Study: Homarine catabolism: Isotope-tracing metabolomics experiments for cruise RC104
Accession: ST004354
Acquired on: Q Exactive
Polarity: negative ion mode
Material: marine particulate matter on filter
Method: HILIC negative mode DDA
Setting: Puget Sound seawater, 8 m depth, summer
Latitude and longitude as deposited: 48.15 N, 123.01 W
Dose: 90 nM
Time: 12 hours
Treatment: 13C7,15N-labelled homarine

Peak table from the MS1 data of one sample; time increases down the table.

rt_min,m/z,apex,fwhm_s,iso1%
11.94,212.0182,3.5e4,32,-
11.94,80.0104,2.8e4,85,-
11.94,132.9930,1.6e4,8,-
11.94,340.9159,1.3e4,10,-
11.94,179.9411,1.2e4,33,-
11.94,267.9022,1.2e4,8,-
11.94,98.0346,1.1e4,52,-
11.96,94.9629,3.9e4,27,-
11.96,341.1086,3.4e4,19,-
11.96,255.9226,1.7e4,28,-
11.96,245.9136,1.5e4,13,-
11.96,256.4231,1.3e4,12,-
11.98,145.0495,2.6e4,27,-
11.98,300.9236,2.4e4,44,-
11.98,106.9424,1.8e4,43,-
11.98,116.0340,1.7e4,9,-
11.98,123.0187,1.6e4,38,-
11.98,194.9692,1.6e4,29,-
12.00,198.9554,3.9e4,63,-
12.00,103.9189,1.7e4,18,-
12.00,157.0001,1.7e4,20,-
12.00,121.0031,1.3e4,27,-
12.02,149.0458,2.6e4,41,-
12.02,133.0395,2.2e4,9,-
12.02,138.0185,1.7e4,21,-
12.02,210.0777,1.4e4,15,-
12.05,142.9620,2.4e4,37,-
12.06,61.0165,6.9e4,9,-
12.06,61.9980,3.0e4,41,-
12.06,126.9038,1.5e4,25,-
12.06,184.0066,1.4e4,31,-
12.08,130.0399,7.0e4,27,-
12.08,118.0398,6.8e4,21,-
12.08,122.0347,6.4e4,27,-
12.08,131.0351,6.2e4,9,-
12.08,157.0510,5.2e4,5,-
12.08,150.0662,5.1e4,29,-
12.08,171.0667,4.9e4,21,-
12.08,61.1150,4.6e4,19,-
12.08,90.0084,3.6e4,6,-
12.08,146.0349,2.3e4,19,-
12.08,216.0884,1.7e4,23,-
12.08,89.0132,1.7e4,40,-
12.08,100.0027,1.6e4,32,-
12.08,133.0589,1.5e4,21,-
12.08,203.0929,1.4e4,16,-
12.08,158.0462,1.4e4,14,-
12.08,211.0665,1.2e4,8,-
12.10,96.0554,2.6e4,22,-
12.10,61.0364,2.1e4,20,-
12.10,119.0602,2.0e4,10,-
12.10,119.0238,1.9e4,44,-
12.10,184.0620,1.4e4,13,-
12.10,61.0023,1.2e4,6,-
12.13,206.1623,1.5e4,51,-
12.15,228.0694,2.0e4,107,-
12.15,187.0257,1.9e4,22,-
12.15,71.0125,1.2e4,6,-
12.17,168.0269,3.3e4,22,-
12.17,188.0225,2.2e4,18,-
12.17,199.1695,1.8e4,180,-
12.17,104.0340,1.5e4,19,-
12.17,346.0554,1.2e4,10,-
12.20,134.0479,3.0e4,13,-
12.20,259.9936,1.8e4,18,-
12.20,212.0255,1.6e4,61,-
12.20,113.0231,1.6e4,28,-
12.20,246.0134,1.4e4,17,-
12.20,250.0298,1.2e4,20,-
12.20,304.0043,1.2e4,11,-
12.20,200.0933,1.2e4,20,-
12.22,150.0519,6.5e4,22,-
12.22,150.0582,5.4e4,18,-
12.22,107.0652,3.3e4,20,-
12.22,106.0681,3.2e4,19,-
12.22,226.0178,2.2e4,22,-
12.22,125.8979,1.9e4,27,-
12.23,149.0549,7.9e4,18,-
12.23,110.0347,7.3e4,14,-
12.23,96.9761,6.4e4,7,-
12.23,151.0553,6.2e4,19,-
12.23,108.0190,3.9e4,9,-
12.23,244.0159,3.4e4,19,-
12.23,112.0391,1.9e4,19,-
12.23,84.0190,1.6e4,31,-
12.23,193.0396,1.6e4,10,-
12.23,94.0033,1.5e4,12,-
12.23,154.0863,1.3e4,26,-
12.23,135.0347,1.2e4,30,-
12.23,174.0408,1.1e4,11,-
12.25,141.0003,6.7e4,33,-
12.25,192.0388,4.0e4,18,-
12.25,302.0248,3.2e4,7,-
12.25,212.2362,2.8e4,10,-
12.25,133.0315,2.7e4,55,-
12.25,212.1237,1.2e4,14,-
12.27,129.0309,1.8e4,13,-
12.29,133.0508,8.3e4,14,-
12.29,148.0504,7.5e4,14,-
12.29,202.0028,4.3e4,20,-
12.29,186.0776,4.3e4,9,-
12.29,152.0456,2.4e4,9,-
12.29,146.0350,2.0e4,12,-
12.29,173.0460,2.0e4,18,-
12.29,123.0188,1.6e4,11,-
12.29,105.9347,1.3e4,6,-
12.29,119.0602,1.2e4,24,-
12.29,135.0301,1.2e4,26,-
12.32,61.1150,6.7e4,8,-
12.32,181.0133,2.1e4,28,-
12.32,302.0066,2.0e4,13,-
12.32,187.0221,1.8e4,22,-
12.32,245.0168,1.3e4,18,-
12.32,284.0087,1.2e4,17,-
12.34,103.0517,1.7e4,17,-
12.34,61.0033,1.6e4,28,-
12.36,135.0552,1.6e4,19,-
12.36,211.0665,1.3e4,16,-
12.36,157.0100,1.3e4,9,-
12.36,61.0205,1.1e4,9,-
12.39,138.0661,3.4e4,16,-
12.39,90.0084,2.7e4,15,-
12.39,110.0235,1.8e4,6,-
12.39,61.0255,1.5e4,6,-
12.43,61.0169,3.6e4,8,-
12.43,131.0815,1.6e4,20,-
12.43,174.0875,1.4e4,16,-
12.44,160.0606,3.6e4,18,-
12.44,161.0445,2.4e4,17,-
12.44,251.9207,1.4e4,29,-
12.46,61.1149,7.2e4,9,-
12.46,94.9629,4.3e4,24,-
12.46,211.2785,4.1e4,6,-
12.46,131.0338,3.1e4,24,-
12.46,212.1328,2.8e4,27,-
12.46,159.0289,1.8e4,10,-
12.46,158.9554,1.5e4,91,-
12.49,78.9577,1.7e4,22,-
12.54,298.9030,1.2e4,13,-
12.57,61.0171,6.0e4,6,-
12.57,244.0587,2.5e4,23,-
12.57,271.9004,1.2e4,8,-
12.60,61.1148,6.4e4,9,-
12.60,61.0165,6.3e4,8,-
12.60,182.0579,2.0e4,21,-
12.60,95.0602,1.3e4,19,-
12.60,242.9329,1.3e4,16,-
12.60,199.9564,1.2e4,15,-
12.62,264.9103,1.8e4,11,-
12.62,355.8701,1.5e4,24,-
12.63,121.0282,3.4e4,8,-
12.63,250.9219,2.2e4,8,-
12.63,136.9782,2.0e4,17,-
12.63,322.9182,1.3e4,10,-
12.63,302.9211,1.2e4,6,-
12.65,61.0029,1.7e4,20,-
12.65,166.9514,1.2e4,19,-
12.68,145.0509,7.7e4,16,-
12.68,154.0863,1.2e4,46,-
12.68,115.0500,1.2e4,49,-
12.70,92.9660,1.4e4,37,-
12.70,136.8620,1.3e4,33,-
12.70,152.9537,1.2e4,19,-
12.72,241.9227,1.9e4,22,-
12.72,61.0055,1.2e4,16,-
12.75,131.0351,7.5e4,10,-
12.75,122.0347,6.1e4,22,-
12.75,66.0084,3.3e4,9,-
12.75,189.0773,3.1e4,6,-
12.75,149.0458,2.9e4,8,-
12.75,108.0554,2.7e4,28,-
12.75,173.0824,2.1e4,26,-
12.75,165.0771,1.6e4,9,-
12.75,156.0557,1.5e4,19,-
12.75,146.0349,1.4e4,20,-
12.75,233.9336,1.3e4,22,-
12.77,172.0092,1.8e4,19,-
12.77,80.9734,1.3e4,14,-
12.77,136.0425,1.2e4,18,-
12.79,129.0181,1.4e4,28,-
12.79,212.1230,1.3e4,29,-
12.79,211.0664,1.2e4,14,-
12.81,302.9211,1.3e4,13,-
12.82,61.1150,7.2e4,14,-
12.82,192.9756,1.7e4,24,-
12.82,121.0315,1.6e4,20,-
12.82,61.0255,1.4e4,16,-
12.82,157.0105,1.1e4,18,-
12.84,131.0351,3.9e4,11,-
12.84,134.9847,1.8e4,27,-
12.84,216.0883,1.5e4,13,-
12.84,133.0395,1.4e4,14,-
12.84,118.0214,1.4e4,17,-
12.84,251.4223,1.3e4,18,-
12.87,61.0010,8.0e4,7,-
12.87,214.9330,2.6e4,56,-
12.87,264.9104,1.9e4,7,-
12.87,239.1396,1.3e4,13,-
12.87,280.9052,1.2e4,14,-
12.87,311.3979,1.2e4,16,-
12.89,267.9022,1.7e4,28,-
12.89,262.9117,1.6e4,32,-
12.89,341.1087,1.5e4,20,-
12.91,212.0181,3.4e4,25,-
12.91,171.0055,3.0e4,27,-
12.91,221.9430,1.5e4,21,-
12.91,138.0298,1.2e4,41,-
12.91,61.0033,1.2e4,10,-
12.93,61.0167,8.5e4,13,-
12.93,192.9717,8.4e4,128,-
12.93,150.9583,4.4e4,104,-
12.93,221.1540,1.8e4,33,-
12.96,145.0132,5.5e4,19,-
12.96,208.9492,3.4e4,41,-
12.96,230.9542,1.1e4,23,-
12.98,211.2789,4.2e4,37,-
12.98,212.2362,3.9e4,10,-
12.98,211.9115,3.7e4,34,-
12.98,415.1455,2.5e4,13,-
12.98,245.9134,1.4e4,18,-
13.00,147.0288,5.4e4,27,-
13.00,167.9962,3.0e4,19,-
13.00,212.0253,1.4e4,33,-
13.00,290.9221,1.3e4,22,-
13.02,275.1248,2.2e4,15,-
13.02,102.9874,1.5e4,33,-
13.04,101.0231,3.1e4,21,-
13.04,256.4231,1.9e4,13,-
13.04,304.8861,1.3e4,15,-
13.06,174.9735,2.7e4,27,-
13.06,118.0034,1.5e4,25,-
13.08,150.0299,1.7e4,34,-
13.08,96.9104,1.7e4,66,-
13.08,255.9227,1.7e4,32,-
13.10,61.1150,7.3e4,9,-
13.10,61.0166,5.3e4,7,-
13.10,250.9219,1.8e4,18,-
13.10,164.0455,1.5e4,21,-
13.10,296.8974,1.4e4,11,-
13.12,261.9129,2.4e4,17,-
13.12,177.0395,2.1e4,19,-
13.14,141.0002,6.9e4,30,-
13.14,302.0267,2.3e4,13,-
13.14,117.0908,1.6e4,105,-
13.14,132.0191,1.4e4,10,-
13.14,87.0187,1.3e4,93,-
13.14,265.9095,1.2e4,5,-
13.17,146.0712,2.8e4,23,-
13.17,172.0619,1.9e4,11,-
13.17,123.0188,1.7e4,38,-
13.19,82.0397,8.8e4,19,-
13.19,148.0506,8.4e4,7,-
13.19,134.0348,8.1e4,13,-
13.19,68.0129,7.8e4,5,-
13.19,107.0238,6.9e4,5,-
13.19,121.0507,6.6e4,11,-
13.19,95.0238,5.8e4,6,-
13.19,163.0616,5.6e4,7,-
13.19,97.0394,5.6e4,11,-
13.19,157.0510,5.3e4,11,-
13.19,124.0504,5.3e4,6,-
13.19,66.0085,5.0e4,6,-
13.19,110.0347,5.0e4,15,-
13.19,121.0395,4.8e4,9,-
13.19,111.0551,4.7e4,22,-
13.19,159.0666,4.6e4,14,-
13.19,175.0616,4.4e4,14,-
13.19,65.9972,4.2e4,8,-
13.19,138.0662,4.2e4,6,-
13.19,125.0344,3.6e4,5,-
13.19,108.0190,3.6e4,10,-
13.19,93.0081,3.2e4,10,-
13.19,149.0458,3.1e4,10,-
13.19,144.0556,2.8e4,6,-
13.19,137.0345,2.8e4,19,-
13.19,177.0773,2.7e4,21,-
13.19,241.9229,2.4e4,81,-
13.19,139.0501,2.3e4,25,-
13.19,187.0617,2.3e4,13,-
13.19,135.0552,2.2e4,14,-
13.19,96.0078,2.2e4,13,-
13.19,165.0772,2.0e4,10,-
13.19,140.0454,1.9e4,26,-
13.19,202.0727,1.7e4,10,-
13.19,146.0349,1.7e4,21,-
13.19,104.0241,1.7e4,14,-
13.19,100.0027,1.7e4,14,-
13.19,94.9125,1.6e4,114,-
13.19,115.0500,1.6e4,7,-
13.19,184.0620,1.6e4,14,-
13.19,120.0193,1.6e4,28,-
13.19,108.0384,1.5e4,23,-
13.19,271.9003,1.5e4,21,-
13.19,117.0194,1.3e4,10,-
13.19,166.0612,1.3e4,41,-
13.19,298.9032,1.2e4,13,-
13.19,212.3615,1.2e4,13,-
13.19,76.9867,1.2e4,16,-
13.19,174.0663,1.1e4,14,-
13.19,89.0132,1.1e4,9,-
13.21,164.9384,2.4e4,92,-
13.23,149.9616,4.6e4,132,-
13.23,301.1628,4.5e4,15,-
13.23,273.1567,4.4e4,17,-
13.23,212.0169,3.5e4,19,-
13.23,174.9735,2.5e4,13,-
13.23,200.9530,1.6e4,65,-
13.23,211.7863,1.5e4,23,-
13.23,288.9086,1.3e4,10,-
13.23,61.0200,1.2e4,7,-
13.25,211.2784,3.9e4,16,-
13.25,180.9572,3.0e4,44,-
13.25,61.0035,1.2e4,29,-
13.27,131.0338,2.2e4,24,-
13.27,266.9200,1.5e4,18,-
13.27,262.4133,1.5e4,11,-
13.27,122.9663,1.2e4,17,-
13.27,110.0234,1.1e4,9,-
13.29,61.0361,3.2e4,13,-
13.29,293.1758,1.7e4,46,-
13.29,106.9424,1.3e4,12,-
13.31,76.9967,1.7e4,44,-
13.33,175.0239,7.4e4,20,-
13.36,208.9492,3.6e4,27,-
13.36,82.0047,3.3e4,18,-
13.36,89.0231,2.2e4,39,-
13.38,61.1151,8.3e4,5,-
13.38,259.1409,6.9e4,15,-
13.38,212.8745,5.1e4,8,-
13.38,220.9440,1.8e4,49,-
13.38,249.9659,1.2e4,15,-
13.40,103.0024,8.6e4,32,-
13.40,115.0024,2.7e4,31,-
13.40,193.9724,2.6e4,35,-
13.40,262.9012,1.7e4,28,-
13.40,267.9023,1.7e4,30,-
13.40,157.0001,1.5e4,75,-
13.40,136.8619,1.2e4,19,-
13.42,121.0283,8.5e4,22,-
13.42,174.9402,4.3e4,115,-
13.42,212.0180,3.8e4,10,-
13.42,90.0084,2.9e4,9,-
13.42,110.0428,2.2e4,32,-
13.42,194.9693,1.9e4,28,-
13.42,302.9212,1.6e4,35,-
13.42,98.0347,1.6e4,15,-
13.42,274.9090,1.3e4,15,-
13.44,157.1223,4.6e4,82,-
13.44,356.8939,1.6e4,71,-
13.44,262.9117,1.3e4,10,-
13.44,164.0820,1.3e4,20,-
13.44,105.9881,1.2e4,11,-
13.44,154.0863,1.1e4,29,-
13.46,191.9748,7.3e4,95,-
13.46,173.9767,2.2e4,53,-
13.46,288.9577,1.7e4,103,-
13.46,135.0199,1.6e4,20,-
13.48,212.1309,3.5e4,30,-
13.48,211.0665,1.5e4,15,-
13.48,290.9222,1.2e4,20,-
13.50,116.9583,1.8e4,46,-
13.52,230.9669,2.6e4,20,-
13.52,166.9514,1.5e4,27,-
13.55,280.9053,1.6e4,15,-
13.55,160.9532,1.4e4,88,-
13.55,301.9245,1.1e4,10,-
13.57,275.8910,1.3e4,17,-
13.57,211.7863,1.3e4,28,-
13.59,73.0282,2.3e4,55,-
13.59,116.0191,2.0e4,32,-
13.59,262.9013,1.6e4,18,-
13.59,138.0298,1.6e4,16,-
13.59,61.0042,1.4e4,8,-
13.59,138.9132,1.2e4,19,-
13.61,172.9759,8.2e4,129,-
13.61,101.0595,5.3e4,206,-
13.61,208.9492,4.0e4,24,-
13.61,221.1540,1.5e4,49,-
13.65,156.9421,5.8e4,159,-
13.65,261.9129,2.3e4,7,-
13.65,264.9428,2.0e4,41,-
13.65,255.9227,1.8e4,28,-
13.65,274.9089,1.8e4,18,-
13.65,326.8749,1.4e4,9,-
13.65,140.0454,1.3e4,13,-
13.65,251.9207,1.3e4,15,-
13.65,158.9553,1.2e4,85,-
13.67,137.0265,3.6e4,25,-
13.67,271.9005,2.0e4,14,-
13.67,264.4120,1.9e4,77,-
13.67,355.8704,1.7e4,15,-
13.69,186.0777,2.9e4,48,-
13.69,298.9031,1.5e4,18,-
13.69,297.8961,1.3e4,11,-
13.71,118.0398,7.8e4,26,-
13.71,131.0351,7.2e4,18,-
13.71,121.0507,6.4e4,36,-
13.71,162.0663,5.7e4,14,-
13.71,90.0084,4.3e4,5,-
13.71,147.0665,3.3e4,63,-
